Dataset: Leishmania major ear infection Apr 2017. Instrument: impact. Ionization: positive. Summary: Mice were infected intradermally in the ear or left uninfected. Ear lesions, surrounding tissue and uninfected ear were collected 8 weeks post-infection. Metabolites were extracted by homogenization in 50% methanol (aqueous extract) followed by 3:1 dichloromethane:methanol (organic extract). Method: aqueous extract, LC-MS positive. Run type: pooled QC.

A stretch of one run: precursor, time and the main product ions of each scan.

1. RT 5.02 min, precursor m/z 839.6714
{79.0618, 183}
{81.0780, 330}
{83.0954, 104}
{85.0735, 62}
{86.1062, 67}
{91.0611, 52}
{93.0766, 176}
{95.0924, 397}
{97.1060, 142}
{107.0942, 91}
{109.1074, 149}
{121.1079, 121}
{123.1222, 72}
{124.1266, 61}
{125.1012, 115}
{135.1224, 197}
{137.1013, 61}
{141.1346, 127}
{155.1130, 74}
{183.1466, 67}
{184.0782, 76}
{205.1996, 51}
{291.1931, 229}
{311.2600, 65}
{547.4681, 79}
{548.4764, 66}
{549.4847, 88}
{583.4364, 140}
{584.4316, 125}
{585.4508, 112}
{589.4888, 129}
{836.0475, 57}
{836.5466, 51}
{837.4899, 61}
{837.6533, 444}
{839.6732, 999}

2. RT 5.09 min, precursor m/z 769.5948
{79.0605, 65}
{81.0751, 82}
{83.0931, 170}
{86.1027, 249}
{87.1094, 118}
{93.0750, 96}
{95.0913, 399}
{97.1035, 68}
{107.0956, 77}
{109.1056, 212}
{119.0926, 80}
{123.1242, 113}
{125.0047, 315}
{131.0853, 97}
{143.0150, 67}
{146.9863, 135}
{157.1280, 53}
{184.0777, 999}
{185.0805, 77}
{186.0871, 85}
{196.0122, 59}
{247.0208, 59}
{247.2448, 56}
{317.2113, 51}
{465.3477, 71}
{488.3325, 51}
{489.3654, 54}
{515.3669, 76}
{628.5997, 60}
{701.5374, 59}
{709.5159, 77}
{718.1038, 54}
{766.5366, 84}
{767.5822, 110}
{767.7374, 77}
{769.5912, 846}

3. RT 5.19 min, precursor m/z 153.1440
{96.0885, 167}
{111.0960, 51}
{113.0435, 39}
{125.1120, 116}
{153.1425, 999}

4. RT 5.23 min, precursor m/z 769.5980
{81.0779, 159}
{82.0497, 36}
{82.0798, 44}
{83.0926, 284}
{85.1068, 49}
{86.1033, 337}
{87.0505, 40}
{91.0630, 59}
{93.0742, 96}
{95.0583, 45}
{95.0935, 138}
{97.1074, 112}
{105.0817, 64}
{107.0922, 128}
{109.1074, 153}
{111.0815, 46}
{119.0591, 35}
{123.1185, 62}
{125.0069, 236}
{133.1129, 46}
{146.9836, 66}
{167.9815, 80}
{173.1225, 102}
{184.0767, 999}
{185.0791, 36}
{191.1834, 39}
{333.2047, 38}
{357.2425, 39}
{489.3565, 39}
{493.3976, 68}
{504.3317, 38}
{515.3719, 50}
{709.4677, 36}
{710.5198, 119}
{767.5479, 169}
{769.5936, 791}

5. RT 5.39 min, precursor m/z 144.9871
{89.9393, 29}
{116.9831, 42}
{121.9322, 66}
{121.9715, 999}
{123.9435, 26}
{123.9697, 332}
{131.9666, 134}
{144.9893, 51}

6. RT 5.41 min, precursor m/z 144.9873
{80.9464, 27}
{84.9681, 46}
{103.9639, 56}
{121.9436, 77}
{121.9717, 999}
{123.9385, 34}
{123.9702, 161}
{129.0476, 38}
{131.9661, 124}
{133.9670, 66}

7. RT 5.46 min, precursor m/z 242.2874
{95.0056, 90}
{95.0242, 131}
{113.0270, 304}
{115.0182, 173}
{119.0324, 113}
{121.0978, 68}
{128.0397, 68}
{129.0100, 56}
{129.0319, 90}
{129.0531, 999}
{130.0499, 53}
{131.0372, 49}
{134.0288, 75}
{145.0490, 214}
{146.0457, 75}
{147.0477, 113}
{148.0914, 75}
{149.1032, 135}
{171.0612, 71}
{179.1245, 98}
{186.0673, 75}
{203.1073, 68}
{205.1116, 64}
{223.1660, 60}
{242.2874, 642}

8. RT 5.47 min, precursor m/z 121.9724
{80.9452, 500}
{83.0667, 888}
{94.0717, 694}
{105.0748, 832}
{121.9754, 999}

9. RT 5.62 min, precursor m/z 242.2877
{111.0270, 61}
{111.0449, 239}
{113.0253, 224}
{129.0530, 649}
{130.0478, 105}
{131.0241, 87}
{131.0520, 70}
{133.0331, 163}
{145.0437, 163}
{147.0436, 204}
{151.0795, 111}
{151.9907, 55}
{171.0981, 108}
{185.1422, 79}
{187.0675, 70}
{223.1654, 64}
{224.1645, 70}
{242.2887, 999}

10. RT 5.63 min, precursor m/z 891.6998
{79.0616, 227}
{81.0397, 99}
{81.0774, 494}
{83.0929, 219}
{87.0521, 97}
{93.0586, 86}
{93.0778, 230}
{95.0922, 482}
{97.1082, 176}
{109.1092, 153}
{111.1188, 81}
{113.1041, 74}
{121.1066, 339}
{133.1069, 87}
{135.1216, 237}
{151.1157, 156}
{153.1404, 102}
{167.1135, 118}
{179.1469, 94}
{277.2188, 99}
{278.2224, 150}
{317.2136, 247}
{319.2283, 171}
{339.2958, 94}
{575.5118, 194}
{588.4782, 107}
{589.5013, 97}
{609.4468, 110}
{609.4807, 76}
{612.4666, 97}
{613.4985, 81}
{639.5084, 77}
{887.6133, 77}
{888.7584, 117}
{889.7015, 151}
{891.7109, 999}

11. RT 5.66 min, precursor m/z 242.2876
{85.1062, 44}
{111.0430, 44}
{112.9992, 71}
{113.0235, 433}
{113.0793, 76}
{114.0208, 59}
{121.0257, 54}
{125.0455, 73}
{127.0383, 93}
{129.0333, 66}
{129.0531, 257}
{130.0473, 59}
{131.0944, 59}
{135.1098, 39}
{145.0494, 140}
{147.0451, 135}
{208.1333, 93}
{223.1659, 78}
{225.1502, 39}
{242.2866, 999}

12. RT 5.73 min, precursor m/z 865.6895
{79.0631, 55}
{81.0772, 285}
{83.0930, 162}
{87.0512, 117}
{93.0758, 109}
{95.0930, 211}
{97.1074, 64}
{105.0708, 39}
{107.0896, 44}
{109.1050, 115}
{110.1137, 47}
{121.1068, 105}
{123.1234, 50}
{131.0892, 41}
{135.1237, 72}
{137.1047, 47}
{137.1397, 44}
{147.1222, 42}
{223.2061, 66}
{237.2263, 44}
{277.2197, 51}
{291.1935, 96}
{317.2117, 43}
{319.2272, 66}
{320.2325, 41}
{549.4891, 47}
{561.4568, 51}
{573.4839, 48}
{583.4326, 109}
{586.4526, 39}
{589.4796, 59}
{609.4473, 54}
{611.4642, 92}
{613.4790, 46}
{863.6715, 232}
{865.6918, 999}

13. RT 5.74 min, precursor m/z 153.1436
{96.0864, 113}
{111.0992, 55}
{112.0918, 47}
{119.0633, 43}
{125.1111, 92}
{137.1093, 42}
{153.1432, 999}

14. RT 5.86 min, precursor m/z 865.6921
{79.0648, 68}
{81.0760, 196}
{83.0916, 233}
{87.0513, 57}
{91.0617, 59}
{93.0765, 83}
{95.0930, 235}
{97.0709, 57}
{97.1079, 103}
{105.0777, 53}
{107.0901, 220}
{109.1064, 159}
{113.1021, 55}
{121.1087, 197}
{135.1187, 54}
{155.1160, 86}
{223.2072, 61}
{251.2063, 53}
{291.1923, 154}
{292.2014, 59}
{317.2111, 235}
{319.2282, 82}
{339.2837, 53}
{548.4757, 68}
{549.4967, 89}
{550.4972, 53}
{575.4924, 52}
{577.5176, 96}
{585.4476, 73}
{589.4882, 92}
{590.5009, 61}
{609.4497, 65}
{611.4724, 170}
{862.7330, 61}
{863.6674, 165}
{865.6869, 999}

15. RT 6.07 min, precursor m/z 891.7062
{79.0605, 152}
{81.0772, 558}
{83.0928, 161}
{85.1090, 130}
{91.0631, 78}
{93.0753, 193}
{95.0919, 461}
{97.1087, 117}
{105.0792, 78}
{107.0935, 93}
{109.1079, 382}
{113.1015, 88}
{119.0898, 110}
{121.1071, 127}
{123.1229, 111}
{125.0984, 78}
{133.1064, 110}
{135.1225, 191}
{139.1192, 85}
{149.1374, 89}
{151.1165, 134}
{158.9683, 84}
{179.1471, 89}
{277.2206, 265}
{279.2315, 102}
{317.2108, 201}
{319.2281, 141}
{575.5051, 120}
{589.4844, 150}
{590.4886, 95}
{609.4483, 112}
{610.4494, 83}
{617.5103, 122}
{637.4957, 125}
{889.6877, 91}
{891.7042, 999}

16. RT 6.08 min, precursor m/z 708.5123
{81.0772, 89}
{83.0934, 57}
{86.1031, 214}
{109.1055, 57}
{125.0056, 207}
{143.0133, 57}
{147.1249, 155}
{173.1454, 61}
{184.0762, 562}
{185.0814, 111}
{228.9945, 66}
{251.0007, 62}
{251.0492, 332}
{255.0004, 195}
{307.1108, 71}
{327.0770, 717}
{329.0794, 82}
{363.1766, 70}
{383.1429, 387}
{384.1430, 318}
{418.2717, 59}
{439.2044, 999}
{440.2090, 82}
{461.2177, 62}
{495.2693, 640}
{496.2760, 380}
{497.2762, 109}
{517.4002, 111}
{551.3282, 412}
{552.3409, 111}
{607.3880, 235}
{608.4155, 136}
{609.4017, 64}
{663.4501, 228}
{664.4612, 98}
{708.5121, 64}

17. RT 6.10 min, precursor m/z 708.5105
{86.1029, 314}
{87.0504, 65}
{91.0638, 53}
{120.0102, 51}
{125.0035, 60}
{147.1194, 127}
{154.8757, 59}
{184.0775, 553}
{185.0788, 76}
{198.9905, 56}
{247.0188, 104}
{251.0553, 178}
{256.9883, 50}
{264.2705, 113}
{273.0117, 67}
{307.1109, 51}
{322.8718, 65}
{327.0800, 789}
{328.0794, 100}
{383.1442, 721}
{384.1514, 160}
{408.8458, 71}
{439.2029, 609}
{440.2042, 213}
{495.2658, 999}
{496.2640, 246}
{518.4050, 51}
{551.3387, 413}
{552.3300, 100}
{607.3988, 453}
{608.3999, 203}
{663.4540, 192}
{664.4556, 62}
{665.4711, 56}
{705.4755, 94}
{708.5124, 125}

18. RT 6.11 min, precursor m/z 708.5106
{81.0769, 54}
{86.1037, 250}
{87.1049, 50}
{90.9841, 85}
{91.0602, 95}
{104.1125, 69}
{125.0062, 184}
{127.0100, 74}
{135.0077, 48}
{147.1169, 117}
{184.0770, 999}
{185.0803, 76}
{198.9890, 77}
{210.9955, 61}
{233.0360, 53}
{251.0500, 395}
{255.9984, 69}
{257.0179, 48}
{307.1069, 65}
{308.1071, 98}
{327.0810, 730}
{328.0851, 144}
{383.1415, 791}
{384.1429, 138}
{439.2070, 699}
{440.2107, 119}
{495.2687, 955}
{496.2682, 445}
{517.3879, 97}
{551.3222, 398}
{552.3362, 78}
{553.3335, 74}
{607.3980, 329}
{608.3965, 123}
{663.4550, 338}
{708.5165, 136}

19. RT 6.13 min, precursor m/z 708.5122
{81.0758, 59}
{86.1030, 241}
{89.0676, 46}
{97.1035, 49}
{125.0056, 268}
{184.0773, 999}
{185.0800, 85}
{186.0777, 59}
{213.0075, 54}
{226.9549, 67}
{228.9948, 62}
{232.9999, 89}
{250.2607, 46}
{251.0444, 88}
{285.0534, 58}
{322.8695, 58}
{327.0799, 467}
{328.0839, 89}
{362.9892, 46}
{363.1803, 59}
{372.9576, 51}
{383.1453, 431}
{384.1417, 97}
{439.2052, 907}
{440.2015, 119}
{487.4193, 51}
{495.2657, 610}
{496.2758, 270}
{497.2750, 129}
{551.3373, 504}
{552.3237, 95}
{607.3879, 421}
{608.3975, 223}
{643.5419, 51}
{663.4665, 244}
{664.4667, 74}

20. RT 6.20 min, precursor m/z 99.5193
{74.9430, 56}
{84.9367, 58}
{88.0124, 285}
{88.0322, 74}
{92.9561, 140}
{93.9604, 32}
{96.9775, 64}
{97.0162, 999}
{98.0148, 305}

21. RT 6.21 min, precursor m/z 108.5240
{74.9417, 71}
{75.0065, 63}
{84.0132, 223}
{84.9536, 58}
{87.0107, 94}
{88.0093, 383}
{93.0138, 92}
{96.9488, 66}
{97.0170, 810}
{98.0141, 280}
{102.9631, 68}
{105.9540, 63}
{106.0216, 999}
{106.1312, 45}

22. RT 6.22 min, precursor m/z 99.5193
{74.9440, 86}
{76.9402, 77}
{79.0087, 77}
{86.0662, 58}
{88.0117, 381}
{90.0078, 69}
{96.9368, 86}
{97.0155, 999}
{98.0143, 337}

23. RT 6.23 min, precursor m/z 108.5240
{75.0072, 252}
{84.0115, 462}
{87.0118, 110}
{87.9659, 50}
{88.0118, 430}
{88.0285, 117}
{92.9560, 89}
{96.0150, 164}
{97.0153, 999}
{97.1338, 128}
{98.0117, 89}
{106.0214, 953}
{107.0192, 213}

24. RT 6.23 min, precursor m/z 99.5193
{74.9446, 199}
{81.9410, 103}
{88.0085, 202}
{88.0321, 100}
{89.0087, 327}
{92.9533, 209}
{94.9569, 68}
{95.0160, 146}
{95.0959, 109}
{97.0154, 999}
{97.0360, 100}

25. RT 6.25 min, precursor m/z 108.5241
{84.0112, 66}
{88.0108, 218}
{93.0168, 111}
{93.9630, 35}
{96.0163, 41}
{97.0179, 999}
{98.0133, 70}
{98.0794, 55}
{103.0135, 41}
{105.0097, 35}
{105.0198, 52}
{106.0221, 273}

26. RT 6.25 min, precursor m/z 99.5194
{74.9471, 43}
{76.9436, 26}
{77.0727, 47}
{80.0040, 47}
{84.9528, 27}
{86.9224, 18}
{88.0100, 183}
{88.0301, 126}
{92.9563, 34}
{93.9637, 35}
{94.9427, 38}
{96.0154, 48}
{96.9926, 51}
{97.0165, 999}
{97.0929, 31}
{98.0110, 75}

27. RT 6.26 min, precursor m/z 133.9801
{74.9438, 999}
{84.9675, 165}
{85.9479, 90}
{86.0325, 86}
{92.9553, 534}
{99.0133, 269}
{102.9559, 93}
{108.0174, 218}
{115.9698, 244}
{119.9459, 54}
{119.9625, 57}
{120.9857, 93}
{123.9712, 111}
{125.9924, 79}
{126.9712, 72}

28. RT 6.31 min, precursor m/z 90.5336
{78.9389, 323}
{86.9489, 415}
{87.0103, 353}
{88.0308, 999}

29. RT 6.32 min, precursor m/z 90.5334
{77.0023, 132}
{77.0222, 149}
{86.0243, 144}
{88.0311, 999}

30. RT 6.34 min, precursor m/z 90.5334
{76.5224, 999}
{76.6641, 35}
{77.5267, 72}
{81.1237, 57}
{84.1972, 94}
{84.5106, 78}
{85.5101, 187}
{85.5272, 825}
{88.0308, 364}

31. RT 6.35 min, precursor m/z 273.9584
{84.9670, 999}
{85.9696, 70}
{96.9351, 94}
{109.9953, 84}
{114.9600, 104}
{131.9802, 97}
{134.9504, 108}
{136.9391, 129}
{138.9951, 115}
{147.1102, 115}
{148.9527, 56}
{154.9479, 115}
{157.0055, 122}
{158.9346, 494}
{168.9148, 70}
{176.9021, 84}
{176.9419, 247}
{184.9344, 97}
{191.9437, 101}
{194.9469, 219}
{197.9121, 66}
{197.9367, 77}
{197.9578, 84}
{198.9477, 87}
{199.9214, 77}
{204.9450, 97}
{212.9120, 94}
{212.9678, 90}
{226.9706, 59}
{232.9352, 66}
{235.9304, 80}
{240.9480, 94}
{248.9378, 77}
{250.8409, 97}
{250.9406, 63}
{260.9250, 77}

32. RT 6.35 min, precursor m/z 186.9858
{84.9673, 843}
{95.9571, 104}
{97.9523, 60}
{107.9549, 92}
{115.9785, 96}
{116.9643, 52}
{116.9783, 76}
{117.9740, 48}
{118.9344, 72}
{118.9726, 999}
{119.9794, 244}
{120.9719, 96}
{121.9746, 128}
{122.0524, 144}
{127.9754, 84}
{128.9701, 116}
{135.9568, 188}
{136.9526, 104}
{137.0308, 72}
{139.9995, 196}
{141.9747, 92}
{144.0069, 68}
{144.9948, 180}
{148.9697, 96}
{150.9318, 96}
{150.9478, 148}
{152.9604, 176}
{162.0152, 120}
{164.0264, 84}
{166.9560, 160}
{186.9897, 84}

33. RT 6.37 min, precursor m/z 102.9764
{77.0252, 119}
{78.0958, 31}
{79.0265, 511}
{84.9686, 119}
{86.0262, 63}
{88.0302, 882}
{88.0977, 34}
{89.0333, 83}
{93.9638, 52}
{95.0330, 56}
{97.0355, 999}
{99.0197, 69}
{100.9945, 52}

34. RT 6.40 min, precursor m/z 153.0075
{81.0800, 62}
{84.9674, 999}
{88.0053, 50}
{90.9551, 43}
{96.0872, 42}
{97.0192, 99}
{97.9726, 44}
{98.0906, 69}
{99.9930, 214}
{101.0316, 46}
{102.0242, 44}
{102.9757, 389}
{104.0003, 43}
{105.0079, 79}
{106.0183, 69}
{107.0076, 116}
{112.1031, 65}
{112.9736, 42}
{113.9690, 102}
{115.9956, 42}
{116.0212, 49}
{116.9769, 88}
{117.9825, 42}
{118.0049, 70}
{118.0410, 50}
{120.0356, 40}
{120.9891, 70}
{125.9490, 72}
{126.9781, 62}
{128.0463, 40}
{128.9700, 43}
{132.0463, 40}
{132.9680, 56}
{133.9787, 43}
{136.0350, 42}
{138.9980, 69}

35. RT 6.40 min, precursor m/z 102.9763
{77.0262, 54}
{78.1078, 22}
{79.0256, 363}
{84.9803, 64}
{86.0287, 203}
{88.0309, 999}
{89.0303, 47}
{89.9732, 57}
{90.0270, 54}
{96.9990, 52}
{97.0335, 601}
{99.0095, 50}
{102.9754, 34}

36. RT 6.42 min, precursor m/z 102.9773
{77.0255, 58}
{77.9560, 31}
{79.0262, 574}
{84.9656, 106}
{86.0325, 48}
{88.0306, 854}
{88.1026, 31}
{97.0092, 100}
{97.0355, 999}
{98.9487, 44}
{99.0082, 73}

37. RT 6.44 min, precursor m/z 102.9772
{74.9858, 91}
{77.0306, 50}
{78.0823, 44}
{79.0260, 482}
{84.9650, 44}
{86.0278, 209}
{88.0310, 911}
{89.0315, 32}
{90.0296, 97}
{91.0364, 97}
{96.9538, 53}
{96.9937, 65}
{97.0359, 999}
{97.0975, 41}
{97.1267, 41}
{99.0080, 47}
{100.0402, 103}

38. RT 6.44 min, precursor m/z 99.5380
{74.9489, 98}
{75.9465, 149}
{79.0069, 111}
{87.0114, 340}
{88.0112, 391}
{88.0316, 344}
{88.9991, 136}
{90.9546, 170}
{95.0294, 140}
{96.0164, 999}
{97.0155, 803}
{97.0344, 629}

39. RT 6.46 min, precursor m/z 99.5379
{74.9799, 127}
{85.8930, 75}
{86.0259, 131}
{87.0118, 464}
{88.0116, 249}
{88.0325, 244}
{90.9553, 216}
{92.9537, 202}
{96.0146, 497}
{96.8582, 70}
{97.0160, 999}
{97.0354, 544}
{98.0147, 202}

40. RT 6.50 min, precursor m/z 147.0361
{77.0136, 41}
{77.9496, 102}
{79.0042, 123}
{80.9996, 82}
{83.9588, 109}
{84.9667, 999}
{97.0042, 89}
{99.0097, 75}
{101.0034, 150}
{101.1190, 82}
{102.9795, 82}
{106.0102, 143}
{118.0394, 61}
{122.9760, 55}
{123.9490, 147}
{123.9689, 859}
{124.0222, 576}
{125.9928, 123}
{133.0233, 133}
